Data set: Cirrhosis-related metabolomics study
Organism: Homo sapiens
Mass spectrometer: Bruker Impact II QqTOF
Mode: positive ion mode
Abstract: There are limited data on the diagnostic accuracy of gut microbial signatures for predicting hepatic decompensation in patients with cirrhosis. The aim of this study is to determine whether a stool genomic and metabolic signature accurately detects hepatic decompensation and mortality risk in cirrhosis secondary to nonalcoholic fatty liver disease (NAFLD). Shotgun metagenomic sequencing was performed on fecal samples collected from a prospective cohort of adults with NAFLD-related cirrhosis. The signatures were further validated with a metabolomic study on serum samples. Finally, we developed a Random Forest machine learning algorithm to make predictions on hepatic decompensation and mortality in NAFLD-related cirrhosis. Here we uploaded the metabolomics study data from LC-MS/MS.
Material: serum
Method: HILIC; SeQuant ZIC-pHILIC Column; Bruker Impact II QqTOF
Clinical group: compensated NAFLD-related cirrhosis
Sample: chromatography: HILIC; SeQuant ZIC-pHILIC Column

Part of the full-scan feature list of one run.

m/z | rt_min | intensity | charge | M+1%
158.997 | 20.61 | 4.3e2 | - | -
177.007 | 20.62 | 5.6e2 | - | -
132.103 | 20.69 | 4.2e2 | - | -
217.038 | 20.76 | 5.8e2 | - | -
311.201 | 20.77 | 6.6e2 | - | -
733.330 | 20.78 | 4.5e2 | - | -
315.231 | 20.79 | 5.6e2 | - | -
158.997 | 20.79 | 6.4e2 | - | -
116.987 | 20.81 | 4.6e2 | - | -
173.986 | 20.85 | 7.1e2 | - | -
125.071 | 20.87 | 6.0e2 | - | -
305.967 | 20.89 | 1.0e3 | - | -
246.206 | 20.90 | 7.2e2 | - | -
116.986 | 20.91 | 4.4e2 | - | -
219.053 | 20.91 | 5.5e2 | - | -
733.333 | 20.91 | 5.4e2 | - | -
177.008 | 20.93 | 5.4e2 | - | -
128.071 | 20.94 | 5.1e2 | - | -
125.073 | 20.96 | 6.6e2 | - | -
163.019 | 20.97 | 7.0e2 | - | -
128.071 | 20.97 | 5.1e2 | - | -
311.201 | 21.04 | 7.7e2 | - | -
163.019 | 21.04 | 4.3e2 | - | -
217.039 | 21.06 | 6.0e2 | - | -
158.997 | 21.10 | 5.0e2 | - | -
305.966 | 21.11 | 7.5e2 | - | -
116.986 | 21.11 | 5.3e2 | - | -
140.069 | 21.14 | 8.6e2 | - | -
163.019 | 21.14 | 6.9e2 | - | -
305.968 | 21.15 | 5.8e2 | - | -
132.103 | 21.22 | 4.8e2 | - | -
143.055 | 21.25 | 5.0e2 | - | -
125.072 | 21.25 | 5.9e2 | - | -
82.026 | 21.26 | 9.0e2 | - | -
315.232 | 21.26 | 6.6e2 | - | -
128.072 | 21.26 | 6.1e2 | - | -
73.065 | 21.27 | 5.7e2 | - | -
163.019 | 21.28 | 5.8e2 | - | -
305.966 | 21.30 | 6.5e2 | - | -
177.008 | 21.31 | 4.8e2 | - | -
158.997 | 21.36 | 5.8e2 | - | -
173.986 | 21.39 | 6.4e2 | - | -
132.102 | 21.42 | 3.7e2 | - | -
158.998 | 21.43 | 5.3e2 | - | -
116.986 | 21.44 | 4.6e2 | - | -
73.065 | 21.45 | 6.1e2 | - | -
246.206 | 21.48 | 5.1e2 | - | -
217.039 | 21.51 | 7.2e2 | - | -
219.054 | 21.51 | 4.7e2 | - | -
116.071 | 21.52 | 5.5e2 | - | -
177.008 | 21.52 | 4.9e2 | - | -
128.071 | 21.55 | 6.3e2 | - | -
132.103 | 21.55 | 5.1e2 | - | -
173.986 | 21.57 | 6.1e2 | - | -
311.203 | 21.58 | 7.2e2 | - | -
235.049 | 21.59 | 5.1e2 | - | -
116.987 | 21.60 | 8.5e2 | - | -
311.199 | 21.61 | 8.7e2 | - | -
177.008 | 21.61 | 4.9e2 | - | -
163.019 | 21.62 | 4.9e2 | - | -
305.966 | 21.63 | 6.1e2 | - | -
158.997 | 21.68 | 5.3e2 | - | -
175.029 | 21.70 | 9.9e2 | - | -
217.038 | 21.70 | 6.5e2 | - | -
177.008 | 21.71 | 3.8e2 | - | -
305.966 | 21.77 | 6.3e2 | - | -
125.072 | 21.82 | 6.2e2 | - | -
140.070 | 21.82 | 5.9e2 | - | -
173.986 | 21.83 | 5.6e2 | - | -
73.065 | 21.85 | 6.5e2 | - | -
116.986 | 21.86 | 5.0e2 | - | -
733.334 | 21.86 | 3.9e2 | - | -
158.997 | 21.88 | 6.1e2 | - | -
86.097 | 21.92 | 4.0e2 | - | -
177.009 | 21.92 | 4.9e2 | - | -
125.072 | 21.98 | 4.7e2 | - | -
116.986 | 22.00 | 4.4e2 | - | -
132.103 | 22.01 | 5.2e2 | - | -
128.072 | 22.03 | 5.4e2 | - | -
140.069 | 22.04 | 6.0e2 | - | -
86.096 | 22.04 | 4.9e2 | - | -
157.018 | 22.05 | 9.9e2 | - | -
172.990 | 22.08 | 3.7e2 | - | -
98.976 | 22.09 | 1.7e3 | - | -
73.064 | 22.09 | 5.4e2 | - | -
217.039 | 22.13 | 7.8e2 | - | -
132.103 | 22.13 | 5.9e2 | - | -
125.072 | 22.14 | 6.6e2 | - | -
175.029 | 22.16 | 8.0e2 | - | -
86.096 | 22.18 | 4.4e2 | - | -
175.029 | 22.22 | 9.5e2 | - | -
329.212 | 22.22 | 3.9e2 | - | -
73.064 | 22.23 | 5.1e2 | - | -
173.986 | 22.25 | 7.3e2 | - | -
217.038 | 22.28 | 7.0e2 | - | -
128.072 | 22.30 | 5.8e2 | - | -
125.073 | 22.31 | 6.5e2 | - | -
163.019 | 22.33 | 8.0e2 | - | -
172.990 | 22.34 | 6.6e2 | - | -
132.103 | 22.36 | 5.2e2 | - | -
329.210 | 22.39 | 4.7e2 | - | -
125.072 | 22.44 | 6.3e2 | - | -
140.069 | 22.44 | 6.4e2 | - | -
217.038 | 22.45 | 7.1e2 | - | -
235.050 | 22.49 | 3.9e2 | - | -
128.071 | 22.51 | 7.4e2 | - | -
175.029 | 22.54 | 7.8e2 | - | -
73.065 | 22.57 | 4.9e2 | - | -
116.987 | 22.57 | 4.1e2 | - | -
217.038 | 22.58 | 6.1e2 | - | -
132.103 | 22.60 | 7.8e2 | - | -
140.069 | 22.61 | 5.4e2 | - | -
235.049 | 22.67 | 4.9e2 | - | -
132.103 | 22.71 | 4.5e2 | - | -
116.987 | 22.72 | 5.9e2 | - | -
128.071 | 22.74 | 6.9e2 | - | -
140.070 | 22.79 | 4.4e2 | - | -
128.071 | 22.83 | 6.6e2 | - | -
143.055 | 22.83 | 4.4e2 | - | -
116.986 | 22.84 | 5.1e2 | - | -
177.009 | 22.84 | 4.5e2 | - | -
235.049 | 22.86 | 5.5e2 | - | -
173.986 | 22.87 | 6.3e2 | - | -
246.206 | 22.88 | 4.8e2 | - | -
172.989 | 22.89 | 4.7e2 | - | -
132.103 | 22.93 | 4.8e2 | - | -
217.038 | 22.96 | 7.8e2 | - | -
173.986 | 23.00 | 6.6e2 | - | -
177.007 | 23.02 | 6.4e2 | - | -
172.990 | 23.02 | 5.4e2 | - | -
116.987 | 23.02 | 5.1e2 | - | -
163.019 | 23.07 | 8.4e2 | - | -
173.985 | 23.10 | 4.9e2 | - | -
143.055 | 23.11 | 4.9e2 | - | -
172.991 | 23.13 | 5.2e2 | - | -
177.009 | 23.14 | 5.7e2 | - | -
305.966 | 23.18 | 8.7e2 | - | -
128.072 | 23.20 | 8.6e2 | - | -
173.986 | 23.21 | 7.4e2 | - | -
235.048 | 23.22 | 4.9e2 | - | -
158.997 | 23.27 | 7.2e2 | - | -
140.070 | 23.27 | 6.1e2 | - | -
311.200 | 23.29 | 1.0e3 | - | -
175.029 | 23.30 | 8.4e2 | - | -
329.211 | 23.34 | 5.1e2 | - | -
116.986 | 23.40 | 4.3e2 | - | -
132.103 | 23.43 | 5.5e2 | - | -
82.027 | 23.47 | 1.1e3 | - | -
163.019 | 23.49 | 9.5e2 | - | -
172.990 | 23.50 | 4.9e2 | - | -
315.232 | 23.51 | 8.8e2 | - | -
132.103 | 23.51 | 7.2e2 | - | -
126.055 | 23.51 | 5.6e2 | - | -
143.056 | 23.53 | 3.9e2 | - | -
173.986 | 23.56 | 6.3e2 | - | -
177.008 | 23.58 | 6.0e2 | - | -
217.039 | 23.62 | 8.0e2 | - | -
126.055 | 23.62 | 5.2e2 | - | -
158.997 | 23.62 | 6.2e2 | - | -
130.087 | 23.65 | 5.0e2 | - | -
140.070 | 23.67 | 4.3e2 | - | -
143.054 | 23.69 | 4.1e2 | - | -
329.211 | 23.74 | 5.6e2 | - | -
217.038 | 23.77 | 6.7e2 | - | -
126.056 | 23.78 | 6.5e2 | - | -
73.065 | 23.78 | 5.5e2 | - | -
126.056 | 23.82 | 6.5e2 | - | -
172.990 | 23.83 | 6.5e2 | - | -
73.065 | 23.85 | 5.1e2 | - | -
143.055 | 23.89 | 6.9e2 | - | -
132.103 | 23.89 | 5.4e2 | - | -
172.990 | 23.93 | 4.7e2 | - | -
311.201 | 23.94 | 1.1e3 | - | -
177.008 | 23.96 | 5.4e2 | - | -
315.232 | 23.98 | 9.5e2 | - | -
145.049 | 23.99 | 4.0e2 | - | -
73.065 | 24.00 | 4.7e2 | - | -
175.028 | 24.02 | 6.7e2 | - | -
315.230 | 24.04 | 7.1e2 | - | -
143.055 | 24.05 | 5.4e2 | - | -
128.072 | 24.06 | 7.7e2 | - | -
163.019 | 24.07 | 8.3e2 | - | -
217.038 | 24.08 | 6.0e2 | - | -
315.233 | 24.10 | 8.3e2 | - | -
140.070 | 24.10 | 5.0e2 | - | -
329.210 | 24.11 | 4.5e2 | - | -
311.200 | 24.12 | 1.2e3 | - | -
175.028 | 24.12 | 5.7e2 | - | -
177.007 | 24.12 | 4.7e2 | - | -
132.103 | 24.13 | 6.2e2 | - | -
72.080 | 24.13 | 5.4e2 | - | -
305.966 | 24.18 | 6.8e2 | - | -
217.039 | 24.18 | 5.7e2 | - | -
311.200 | 24.21 | 1.1e3 | - | -
329.209 | 24.23 | 4.8e2 | - | -
173.986 | 24.28 | 8.5e2 | - | -
73.065 | 24.29 | 5.4e2 | - | -
143.055 | 24.31 | 4.9e2 | - | -
305.966 | 24.32 | 4.2e2 | - | -
175.029 | 24.34 | 5.4e2 | - | -
